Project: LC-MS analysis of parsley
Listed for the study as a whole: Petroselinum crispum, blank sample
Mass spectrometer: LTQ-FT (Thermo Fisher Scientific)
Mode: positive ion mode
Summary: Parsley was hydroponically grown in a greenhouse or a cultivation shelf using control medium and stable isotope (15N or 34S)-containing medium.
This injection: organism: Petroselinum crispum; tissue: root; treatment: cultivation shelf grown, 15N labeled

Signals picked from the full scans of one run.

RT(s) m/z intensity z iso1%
2466 577.2255 3.0e4 1 19
2468 355.1030 8.6e4 1 9
2468 542.2610 8.5e4 1 18
2468 345.1703 7.0e4 1 13
2468 363.1809 4.0e4 1 13
2468 745.2214 1.8e4 1 29
2468 327.1599 1.4e4 1 21
2471 505.2081 1.6e4 1 22
2471 729.2262 1.5e4 1 26
2471 425.0937 1.4e4 1 12
2476 487.2938 6.4e4 1 15
2476 521.1798 2.3e4 1 17
2476 787.2682 2.0e4 1 26
2476 397.1296 1.9e4 1 9
2476 523.2717 1.4e4 1 18
2478 611.1624 1.4e4 1 18
2481 508.2037 7.4e4 1 15
2481 283.0817 6.8e4 1 9
2481 445.1352 4.5e4 - -
2481 549.1418 2.5e4 1 14
2481 324.1084 2.0e4 1 11
2481 265.0713 1.5e4 - -
2483 526.2294 7.6e4 1 19
2483 519.1275 5.1e4 1 17
2483 503.1537 4.8e4 1 17
2483 301.1075 4.4e4 1 9
2483 978.3641 2.1e4 1 44
2483 319.1184 1.4e4 1 13
2486 473.2029 2.8e4 1 14
2488 490.2297 1.8e4 1 17
2491 512.2349 4.5e4 1 13
2491 459.1872 3.9e4 1 15
2493 431.1558 3.3e4 1 11
2493 466.1931 2.5e4 1 13
2496 449.1665 4.6e4 1 13
2496 527.1732 2.2e4 2 34
2498 765.1959 1.5e4 1 33
2501 800.2640 8.3e4 1 33
2503 401.1817 6.3e4 1 13
2503 361.0928 3.5e4 1 9
2503 383.1712 1.9e4 1 11
2503 464.2506 1.6e4 1 18
2506 436.2190 7.4e4 1 11
2506 540.1734 2.7e4 1 10
2506 608.2210 1.5e4 1 13
2508 519.1875 9.5e4 1 23
2508 445.1353 6.6e4 1 14
2508 344.1350 1.5e4 1 11
2514 457.1848 2.8e4 1 9
2514 471.1149 1.4e4 1 15
2516 843.2222 2.9e4 1 23
2519 413.1347 7.7e4 1 14
2519 669.2309 3.0e4 1 22
2524 585.2406 2.3e4 1 14
2524 443.1924 1.3e4 1 18
2527 480.2453 1.6e4 1 12
2529 572.2354 2.7e4 1 16
2529 665.2461 2.3e4 1 19
2532 526.6746 3.9e4 - -
2532 540.2095 1.3e4 1 14
2532 533.1073 1.3e4 1 21
2534 631.2330 3.1e4 1 19
2537 484.2765 6.1e4 1 13
2537 449.2394 4.6e4 1 12
2537 512.3079 1.7e4 1 18
2537 287.1859 1.5e4 1 10
2540 702.2629 2.8e4 1 18
2542 549.2556 5.3e4 1 17
2542 621.1835 1.9e4 1 20
2545 709.2617 9.5e4 1 26
2545 565.1569 6.7e4 1 17
2545 545.1883 2.7e4 1 13
2545 562.2149 1.7e4 1 8
2545 579.2089 1.4e4 1 20
2547 553.2198 3.2e4 1 39
2550 859.3476 3.3e4 1 28
2550 356.1983 2.2e4 2 29
2550 311.1285 1.8e4 - -
2550 404.1569 1.6e4 1 16
2550 389.1244 1.6e4 1 14
2553 415.1801 6.4e4 1 12
2553 369.1191 5.9e4 1 12
2555 506.2020 1.8e4 - -
2558 608.2231 4.5e4 1 14
2562 1058.4367 7.4e4 1 47
2562 681.2758 6.3e4 1 31
2562 566.2639 5.9e4 1 17
2562 520.1978 5.8e4 1 15
2562 651.2649 4.8e4 1 28
2562 559.1622 3.4e4 1 17
2562 504.2076 1.4e4 1 19
2562 639.2645 1.3e4 1 37
2565 323.1293 6.7e4 1 16
2565 539.2287 3.3e4 1 47
2565 543.1879 2.6e4 1 19
2565 665.2501 2.0e4 - -
2565 548.1659 1.6e4 2 52
2565 519.1962 1.4e4 - -
2567 691.2427 1.4e4 1 32
2572 659.1626 6.9e4 1 15
2572 459.1518 5.9e4 1 11
2572 675.1262 2.6e4 1 17
2572 666.2647 2.3e4 1 22
2572 609.2748 2.3e4 1 15
2572 441.1413 1.5e4 1 16
2574 735.2301 4.5e4 1 21
2579 595.1676 9.6e4 1 22
2579 625.2808 7.4e4 1 21
2579 359.1347 2.2e4 1 10
2579 469.1357 1.9e4 1 13
2582 549.1620 3.4e4 1 19
2582 584.1998 2.1e4 1 18
2582 477.1985 1.5e4 1 15
2584 585.2408 2.3e4 1 12
2584 324.2079 1.9e4 - -
2587 549.1475 1.9e4 1 18
2592 691.2624 8.7e4 1 32
2595 538.1557 1.5e4 1 15
2595 492.2098 1.4e4 1 14
2597 519.1827 4.6e4 2 38
2597 563.2151 1.7e4 1 22
2600 671.2356 6.3e4 1 23
2600 653.2255 5.7e4 1 22
2600 850.3173 2.8e4 1 37
2600 641.2262 2.4e4 1 17
2600 581.2253 2.1e4 1 16
2600 441.1407 1.7e4 1 14
2600 592.2265 1.3e4 1 17
2602 659.1615 7.4e4 1 17
2602 459.1512 5.2e4 1 12
2602 666.2632 3.0e4 1 17
2602 675.1246 2.3e4 1 18
2602 503.2505 1.6e4 1 16
2602 674.1174 1.5e4 - -
2608 374.1457 1.7e4 1 8
2610 554.2252 3.0e4 1 14
2613 409.1504 4.9e4 1 12
2613 643.2612 3.7e4 1 21
2613 391.1399 2.3e4 1 15
2613 663.2628 1.4e4 1 25
2615 688.2465 7.1e4 1 19
2615 461.1750 1.5e4 1 11
2618 789.3250 7.1e4 1 35
2618 373.1289 6.4e4 1 14
2618 343.1183 6.4e4 - -
2618 552.2089 5.1e4 1 14
2618 699.2669 4.3e4 - -
2623 581.1517 4.9e4 1 20
2623 521.1365 2.0e4 1 13
2623 519.1939 1.4e4 1 15
2625 653.2984 4.1e4 1 15
2625 629.1732 2.1e4 1 18
2628 705.3617 4.2e4 1 13
2628 324.2078 2.0e4 - -
2628 705.8634 1.7e4 - -
2630 391.2854 1.4e4 - -
2633 415.1244 3.6e4 1 12
2633 374.0226 3.1e4 - -
2633 586.1783 2.2e4 1 15
2636 387.1085 1.6e4 1 13
2638 727.2097 6.7e4 1 23
2638 545.1884 1.9e4 1 15
2638 697.1635 1.4e4 1 19
2641 694.2210 3.0e4 1 16
2641 503.1924 2.9e4 1 19
2641 628.2622 1.9e4 1 18
2646 653.2245 1.6e4 1 21
2651 417.1037 4.3e4 1 13
2651 477.1979 2.5e4 1 15
2654 389.1815 2.9e4 1 12
2656 505.2653 6.5e4 1 21
2656 373.2229 1.9e4 1 12
2659 378.1226 1.3e4 1 9
2661 963.2449 1.9e4 1 37
2661 565.1996 1.6e4 1 19
2661 491.0965 1.4e4 1 19
2664 470.1667 9.7e4 1 14
2664 313.0923 7.1e4 1 9
2664 453.1401 6.2e4 1 14
2664 331.1030 4.9e4 1 9
2664 605.1885 3.5e4 1 17
2664 498.1985 2.4e4 1 15
2664 475.1226 1.7e4 1 12
2664 648.2157 1.5e4 1 15
2666 511.1460 6.8e4 1 15
2666 485.1304 1.9e4 1 14
2672 626.2096 5.3e4 1 12
2672 445.1354 1.8e4 1 12
2674 567.1722 8.6e4 1 22
2674 543.1727 4.0e4 1 17
2674 783.2456 2.2e4 1 28
2677 643.2616 1.5e4 1 23
2682 509.2399 4.6e4 1 17
2684 450.1985 3.8e4 1 9
2687 911.3285 6.5e4 1 34
2687 415.1614 2.2e4 1 13
2687 547.1533 1.6e4 - -
2689 430.1359 6.2e4 1 11
2689 875.3175 3.1e4 1 39
2689 635.2578 1.8e4 1 24
2692 461.0943 8.8e4 1 10
2692 515.1268 3.8e4 1 10
2692 689.1965 3.5e4 1 19
2692 768.2605 2.2e4 1 21
2692 413.1095 2.2e4 1 13
2692 515.1418 1.8e4 1 16
2692 724.2065 1.4e4 1 45
2692 443.0840 1.3e4 1 11
2694 459.1516 3.3e4 1 13
2694 761.1259 3.0e4 1 18
2694 575.2727 2.7e4 1 18
2694 752.2653 2.7e4 1 20
2694 760.1195 2.3e4 - -
2694 993.2276 1.3e4 1 32
2696 651.1589 9.3e4 1 19
2696 307.1032 8.5e4 1 6
2696 685.2407 3.4e4 1 18
2696 516.2100 2.9e4 1 12
2699 471.1515 9.4e4 1 11
2699 667.1539 5.0e4 1 14
2701 785.2695 1.5e4 - -
2704 373.1300 2.9e4 1 17
2706 624.2341 2.8e4 1 20
2706 559.1858 2.3e4 1 23
2706 598.2553 2.2e4 1 33
2706 533.2051 1.7e4 1 20
2706 697.2404 1.6e4 1 22
2706 355.1198 1.4e4 - -
2710 1145.3915 9.2e4 1 37
2710 1171.3740 6.4e4 1 44
2713 561.1706 6.8e4 - -
2713 569.1963 6.2e4 - -
2713 573.3073 3.9e4 - -
2713 557.2304 3.8e4 - -
2713 561.1866 3.2e4 - -
2713 613.8403 1.6e4 - -
2713 562.1612 1.5e4 2 40
2713 581.5371 1.4e4 - -
2713 552.4574 1.4e4 - -
2715 566.1756 7.1e4 1 16
2715 626.2884 5.1e4 1 23
2715 564.1535 4.3e4 - -
2715 573.3219 3.1e4 - -
2715 573.2866 2.9e4 - -
2715 563.1549 2.3e4 - -
2715 565.1111 2.0e4 1 25
2715 1131.2363 2.0e4 - -
2715 1125.3194 1.9e4 1 59
2715 188.2778 1.9e4 - -
2715 161.4963 1.5e4 - -
2715 125.5813 1.5e4 - -
2715 843.0915 1.4e4 - -
2715 282.4622 1.4e4 - -
2715 1121.3542 1.4e4 1 75
2715 226.0682 1.3e4 - -
2715 1137.3835 1.3e4 - -
2717 697.2074 3.1e4 1 35
2717 517.1812 2.9e4 1 23
2717 565.1142 2.7e4 1 18
2717 565.1032 2.2e4 1 19
2717 565.0915 2.0e4 1 13
2717 376.6675 2.0e4 - -
2717 565.0951 1.8e4 1 22
2717 433.1166 1.8e4 1 26
2717 565.2069 1.7e4 1 24
2717 565.2145 1.7e4 1 26
2717 282.8331 1.7e4 - -
2717 964.8182 1.6e4 - -
2717 562.7972 1.6e4 1 27
2717 562.9497 1.6e4 - -
2717 517.7158 1.5e4 - -
2717 565.0798 1.4e4 - -
2717 565.2224 1.4e4 1 36
2717 565.2262 1.3e4 1 30
2718 569.2063 6.8e4 - -
2718 113.0340 4.6e4 - -
2718 557.2132 3.7e4 1 38
2718 573.3277 3.6e4 - -
2718 561.1461 2.9e4 1 53
2718 569.2192 2.8e4 1 51
2718 1131.2818 2.0e4 - -
2718 567.5325 1.7e4 - -
2718 557.1974 1.6e4 - -
2718 962.2380 1.5e4 - -
2718 573.3421 1.4e4 - -
2718 613.8475 1.4e4 - -
2718 561.1944 1.3e4 - -
2721 557.2432 3.2e4 - -
2721 565.3011 3.0e4 - -
2721 613.8546 1.4e4 - -
2721 614.7372 1.3e4 - -
2722 1129.2295 8.7e4 - -
2722 1129.2569 8.1e4 1 62
2722 573.2965 5.5e4 - -
2722 1129.1616 2.6e4 - -
2725 561.1742 7.1e4 - -
2725 573.2789 4.0e4 - -
2725 557.2577 3.9e4 - -
2725 569.1787 2.9e4 - -
2725 565.0087 2.4e4 - -
2725 562.1654 1.5e4 - -
2725 570.2118 1.4e4 - -
2727 660.1091 2.2e4 1 21
2731 1145.3896 2.9e4 1 54
2736 581.2273 8.6e4 1 19
2736 598.2547 2.1e4 1 24
2736 993.2990 1.8e4 1 30
2738 783.2044 5.1e4 1 24
2740 446.1679 9.5e4 1 12
2740 411.1308 4.5e4 1 11
2743 503.1939 2.0e4 1 19
2743 545.2988 1.9e4 1 22
2747 439.1574 1.6e4 - -
2752 517.1788 6.0e4 1 11
2752 459.1516 5.6e4 1 12
2752 1159.3238 3.4e4 1 34
2752 476.1783 2.6e4 1 15
2755 1189.3352 5.1e4 1 32
2755 722.3269 1.7e4 1 18
2757 573.2571 1.6e4 1 20
2760 697.2378 2.4e4 1 22
2760 591.1741 2.0e4 1 25
2762 453.1409 3.4e4 1 12
2762 549.1780 1.7e4 1 21
2765 543.1872 2.9e4 1 5
2765 587.2577 2.7e4 1 16
2767 324.2086 1.6e4 - -
2770 813.2140 6.4e4 1 23
2770 641.2271 4.4e4 1 22
2775 313.0931 2.1e4 1 12
2775 739.2655 1.6e4 1 27
2777 595.1496 3.7e4 1 30
2779 711.2326 3.6e4 1 22
2779 727.2066 3.6e4 1 20
2779 734.3095 3.5e4 1 23
2779 313.0936 2.3e4 1 11
2779 688.2425 1.7e4 1 22
2782 1189.3424 8.6e4 1 32
2782 1283.4233 4.8e4 1 37
2782 301.0722 1.8e4 1 11
2782 461.1473 1.6e4 1 19
2782 596.1554 1.4e4 1 26
2782 685.2195 1.3e4 1 26
2791 498.2570 2.0e4 1 13
2794 357.1344 6.0e4 1 12
2794 519.1885 1.8e4 1 18
2794 521.2103 1.7e4 1 18
2796 341.1400 2.1e4 - -
2799 587.2590 2.6e4 1 20
2803 493.2210 1.8e4 1 21
2806 1301.3270 6.6e4 1 47
2806 271.0613 2.1e4 - -
2806 745.1015 1.5e4 - -
2813 815.2820 8.8e4 1 30
2813 595.2061 7.0e4 1 17
2813 560.2014 3.0e4 1 17
2813 965.3182 1.7e4 1 39
2813 727.2662 1.7e4 1 22
2817 359.1586 8.6e4 2 24
2817 451.0893 3.5e4 1 12
2820 529.2520 3.4e4 1 15
2820 671.2234 2.7e4 1 18
2820 476.1783 2.3e4 - -
2825 706.2750 2.9e4 1 22
2825 341.1396 2.8e4 1 14
2825 661.2737 1.8e4 1 29
2827 746.2699 7.9e4 1 27
2827 711.2321 7.4e4 1 23
2827 979.3298 6.7e4 1 36
2827 399.1668 1.3e4 - -
2829 641.2274 2.2e4 1 24
2829 549.1619 1.7e4 1 30
2829 434.2038 1.5e4 1 17
2829 471.3003 1.4e4 - -
2834 906.3661 4.6e4 - -
2834 875.3222 1.6e4 1 46
2834 785.2716 1.6e4 1 30
2837 893.3303 8.9e4 1 37
2837 857.3087 3.9e4 1 33
2837 543.1885 2.4e4 2 36
2837 629.1762 1.4e4 1 20
2839 753.3085 5.2e4 1 24
2839 770.3222 3.1e4 - -
2839 681.2600 2.6e4 1 24
2846 581.1702 7.7e4 1 24
2846 486.2583 3.5e4 - -
2846 645.1191 2.4e4 1 26
2846 677.6185 2.2e4 2 119
2846 521.1332 2.1e4 1 19
2846 339.0942 1.6e4 - -
2846 663.1426 1.5e4 2 96
2846 1119.3935 1.5e4 1 52
2848 661.2597 2.2e4 - -
2848 670.1372 1.4e4 2 48
2850 646.2234 3.4e4 - -
2850 656.1613 3.4e4 - -
2850 641.3494 3.1e4 - -
2850 647.1890 1.7e4 - -
2850 657.2022 1.6e4 - -
2852 646.2034 7.6e4 - -
